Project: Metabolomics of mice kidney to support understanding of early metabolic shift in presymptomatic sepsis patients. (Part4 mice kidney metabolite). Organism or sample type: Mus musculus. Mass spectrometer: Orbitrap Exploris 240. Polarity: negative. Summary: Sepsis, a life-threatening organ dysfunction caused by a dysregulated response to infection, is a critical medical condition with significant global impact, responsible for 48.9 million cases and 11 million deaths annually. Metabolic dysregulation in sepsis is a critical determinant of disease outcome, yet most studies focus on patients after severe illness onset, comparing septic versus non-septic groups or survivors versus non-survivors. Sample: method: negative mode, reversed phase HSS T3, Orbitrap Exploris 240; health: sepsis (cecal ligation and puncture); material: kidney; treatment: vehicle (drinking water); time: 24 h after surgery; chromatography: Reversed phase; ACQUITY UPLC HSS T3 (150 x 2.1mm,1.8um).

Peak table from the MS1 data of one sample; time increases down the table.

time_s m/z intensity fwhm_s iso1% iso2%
364 348.160 1.7e5 3 - -
364 460.242 1.5e5 3 23 -
364 438.073 1.5e5 3 - -
364 641.327 1.2e5 3 - -
364 339.991 1.0e5 3 - -
364 587.309 9.9e4 2 - -
364 544.224 8.2e4 4 - -
365 467.263 4.6e5 3 24 -
365 439.197 2.2e5 3 - -
365 473.187 2.2e5 5 26 -
365 517.213 1.9e5 2 - -
365 549.245 1.6e5 3 45 -
365 576.264 1.1e5 3 - -
365 414.140 9.1e4 3 - -
365 513.268 7.5e4 3 - -
365 334.144 4.7e5 3 13 -
365 320.129 3.5e5 3 - -
365 359.193 2.7e5 3 - -
365 392.108 2.5e5 3 - -
365 494.175 2.3e5 2 - -
365 770.417 2.0e5 3 - -
365 428.252 2.0e5 3 17 -
365 171.012 2.0e5 3 - -
365 395.170 1.9e5 4 - -
365 627.261 1.8e5 3 - -
365 423.037 1.7e5 3 - -
365 380.182 1.6e5 2 - -
365 344.183 1.6e5 3 - -
365 212.002 1.2e5 3 - -
365 582.292 1.1e5 4 - -
365 378.039 1.0e5 3 - -
365 919.484 9.6e4 3 112 -
365 346.102 7.5e4 4 - -
366 89.024 5.5e5 11 - -
366 602.261 3.6e5 3 28 -
366 444.196 3.0e5 3 18 -
366 416.165 2.9e5 3 16 -
366 684.332 2.9e5 3 29 -
366 375.171 2.4e5 3 - -
366 318.149 2.3e5 3 - -
